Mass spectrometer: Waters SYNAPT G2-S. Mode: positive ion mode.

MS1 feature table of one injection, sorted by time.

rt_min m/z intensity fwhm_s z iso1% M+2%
3.89 150.946 1.5e2 12 - - -
3.89 139.963 2.8e2 3 - - -
3.89 192.949 2.3e2 7 - - -
3.89 209.980 1.2e2 8 - - -
3.90 210.930 2.0e2 3 - - -
3.90 200.144 1.5e2 10 - - -
3.90 96.973 1.1e2 9 - - -
3.90 86.952 1.0e2 6 - - -
3.92 136.063 2.3e2 3 - - -
3.92 277.880 2.1e2 8 - - -
3.92 152.056 1.9e2 6 - - -
3.92 250.876 1.3e2 3 - - -
3.92 130.008 1.3e2 6 - - -
3.92 258.885 3.2e2 6 - - -
3.92 103.956 2.4e2 5 - - -
3.92 347.817 2.2e2 4 - - -
3.92 236.939 2.0e2 9 - - -
3.92 208.913 1.4e2 5 - - -
3.92 396.789 1.3e2 7 - - -
3.92 261.907 1.2e2 2 - - -
3.92 111.968 3.4e2 5 - - -
3.92 161.013 3.2e2 4 - - -
3.92 183.111 2.3e2 2 - - -
3.92 161.096 1.9e2 11 - - -
3.92 109.970 1.8e2 12 - - -
3.92 92.967 1.6e2 7 - - -
3.92 154.981 1.1e2 4 - - -
3.94 413.262 1.7e2 5 - - -
3.94 271.906 1.7e2 6 - - -
3.94 183.973 1.6e2 4 - - -
3.95 206.915 2.4e2 7 - - -
3.95 138.989 2.0e2 4 - - -
3.95 197.902 1.8e2 8 - - -
3.95 102.954 1.5e2 6 - - -
3.95 287.880 9.6e1 6 - - -
3.96 137.965 4.3e2 4 - - -
3.96 190.933 1.9e2 5 - - -
3.96 329.885 1.4e2 4 - - -
3.97 95.973 3.1e2 7 - - -
3.97 98.971 2.4e2 6 - - -
3.97 192.945 2.1e2 5 - - -
3.97 168.955 1.4e2 8 - - -
3.97 295.834 9.4e1 6 - - -
3.97 223.906 9.1e1 13 - - -
3.97 127.955 8.4e1 4 - - -
3.98 392.814 1.3e2 5 - - -
3.98 136.075 1.0e2 6 - - -
3.98 182.961 4.0e2 12 - - -
3.98 141.002 2.8e2 3 - - -
3.98 191.933 2.5e2 9 - - -
3.98 122.060 2.5e2 7 - - -
4.01 94.963 2.5e2 6 - - -
4.01 262.858 1.8e2 10 - - -
4.01 101.965 1.4e2 10 - - -
4.01 260.885 9.9e1 4 - - -
4.02 125.985 3.1e2 11 - - -
4.02 118.086 2.6e2 3 - - -
4.02 136.061 2.6e2 4 - - -
4.02 100.933 1.9e2 6 - - -
4.02 133.929 1.3e2 4 - - -
4.02 244.864 1.1e2 3 - - -
4.03 142.962 2.3e2 5 - - -
4.03 279.861 2.0e2 6 - - -
4.03 195.121 1.8e2 6 - - -
4.03 250.876 1.6e2 6 - - -
4.03 247.890 1.6e2 5 - - -
4.03 165.911 1.3e2 10 - - -
4.03 256.890 1.2e2 7 - - -
4.03 163.038 8.3e1 4 - - -
4.03 330.846 7.5e1 6 - - -
4.04 195.910 4.1e2 4 - - -
4.04 192.939 3.1e2 11 - - -
4.04 172.976 1.8e2 5 - - -
4.04 268.909 1.8e2 11 - - -
4.04 199.180 1.6e2 4 - - -
4.04 307.856 2.2e2 2 - - -
4.04 234.934 2.1e2 3 - - -
4.04 386.833 1.2e2 4 - - -
4.04 331.841 1.2e2 4 - - -
4.04 112.978 1.1e2 4 - - -
4.05 218.928 1.7e2 8 - - -
4.05 298.836 1.2e2 5 - - -
4.05 93.975 8.1e1 6 - - -
4.06 250.880 1.3e2 9 - - -
4.07 408.787 2.1e2 5 - - -
4.07 210.932 2.0e2 12 - - -
4.07 177.125 1.3e2 7 - - -
4.07 140.994 1.1e2 4 - - -
4.07 329.851 9.7e1 3 - - -
4.07 93.013 6.5e1 3 - - -
4.08 152.056 2.5e2 5 - - -
4.08 131.950 2.4e2 6 - - -
4.08 261.907 2.3e2 9 - - -
4.08 282.858 2.0e2 3 - - -
4.09 161.011 2.0e2 11 - - -
4.09 132.004 1.2e2 6 - - -
4.10 214.915 6.3e2 6 - - -
4.10 191.143 2.2e2 4 - - -
4.10 112.051 1.5e2 3 - - -
4.11 201.887 2.9e2 4 - - -
4.11 92.966 2.3e2 5 - - -
4.11 261.901 1.9e2 9 - - -
4.11 178.122 1.2e2 6 - - -
4.11 179.991 7.0e1 3 - - -
4.12 191.940 5.1e2 6 - - -
4.12 143.958 2.7e2 3 - - -
4.12 166.957 9.7e1 3 - - -
4.12 168.955 9.7e1 4 - - -
4.12 247.884 2.3e2 4 - - -
4.12 127.957 1.6e2 5 - - -
4.13 94.966 3.3e2 10 - - -
4.13 195.913 2.9e2 3 - - -
4.13 194.931 2.8e2 4 - - -
4.14 141.000 2.2e2 8 - - -
4.14 280.099 2.1e2 8 - - -
4.14 197.925 1.7e2 11 - - -
4.14 170.977 1.1e2 7 - - -
4.14 208.943 8.3e1 3 - - -
4.15 95.973 2.5e2 2 - - -
4.15 141.984 2.2e2 3 - - -
4.15 172.975 2.1e2 4 - - -
4.15 279.860 1.5e2 4 - - -
4.15 135.043 1.1e2 8 - - -
4.15 268.910 2.6e2 4 - - -
4.15 127.978 2.5e2 2 - - -
4.15 162.936 1.5e2 3 - - -
4.15 179.065 8.7e1 4 - - -
4.15 209.925 3.2e2 4 - - -
4.15 111.969 3.1e2 4 - - -
4.15 154.978 2.0e2 3 - - -
4.15 168.012 1.8e2 6 - - -
4.15 191.918 1.7e2 3 - - -
4.15 224.945 1.6e2 3 - - -
4.15 597.675 1.6e2 6 - - -
4.15 195.119 8.5e1 2 - - -
4.15 272.874 8.0e1 3 - - -
4.16 98.984 3.5e2 2 - - -
4.16 124.957 2.4e2 5 - - -
4.16 114.983 1.5e2 4 - - -
4.16 249.870 1.5e2 11 - - -
4.16 112.968 1.5e2 2 - - -
4.16 281.853 1.4e2 6 - - -
4.16 194.112 1.3e2 3 - - -
4.17 173.076 4.2e2 3 - - -
4.17 236.856 2.6e2 7 - - -
4.17 347.816 2.2e2 2 - - -
4.17 136.074 1.4e2 3 - - -
4.17 138.964 1.4e2 8 - - -
4.17 138.969 1.3e2 6 - - -
4.17 202.893 1.1e2 4 - - -
4.17 111.984 1.1e2 1 - - -
4.17 266.885 9.5e1 6 - - -
4.17 246.862 7.2e2 12 - - -
4.17 194.936 3.9e2 8 - - -
4.17 298.833 3.2e2 3 - - -
4.17 307.860 1.7e2 5 - - -
4.17 158.960 1.7e2 5 - - -
4.17 140.962 1.5e2 9 - - -
4.18 131.930 2.2e2 2 - - -
4.18 161.096 1.8e2 5 - - -
4.18 182.030 1.3e2 6 - - -
4.18 190.942 9.8e1 5 - - -
4.19 142.966 3.7e2 3 - - -
4.19 155.974 3.2e2 10 - - -
4.19 193.906 3.2e2 14 - - -
4.19 141.982 3.2e2 6 - - -
4.19 261.908 1.2e2 6 - - -
4.19 250.879 2.8e2 8 - - -
4.19 138.973 2.8e2 4 - - -
4.19 156.041 1.4e2 6 - - -
4.19 219.899 1.3e2 8 - - -
4.19 247.884 1.2e2 5 - - -
4.23 213.888 2.0e2 4 - - -
4.23 176.984 1.6e2 6 - - -
4.23 145.967 1.3e2 5 - - -
4.24 192.946 3.5e2 4 - - -
4.24 269.917 1.2e2 6 - - -
4.24 217.859 1.8e2 13 - - -
4.25 102.013 3.4e2 2 - - -
4.25 210.932 2.0e2 4 - - -
4.25 183.112 2.0e2 16 - - -
4.25 236.936 1.9e2 6 - - -
4.25 262.860 1.7e2 9 - - -
4.25 101.964 1.2e2 2 - - -
4.25 140.068 1.0e2 3 - - -
4.25 298.840 1.0e2 2 - - -
4.25 141.003 2.5e2 6 - - -
4.25 98.970 1.9e2 12 - - -
4.25 186.900 1.8e2 9 - - -
4.25 101.940 1.5e2 5 - - -
4.25 625.133 1.2e2 6 - - -
4.25 309.851 1.6e2 4 - - -
4.25 118.920 1.6e2 3 - - -
4.25 140.995 1.5e2 4 - - -
4.25 295.834 1.2e2 3 - - -
4.25 132.003 1.1e2 6 - - -
4.26 139.963 3.1e2 3 - - -
4.26 152.980 1.5e2 8 - - -
4.26 138.991 1.1e2 2 - - -
4.26 276.907 7.9e1 6 - - -
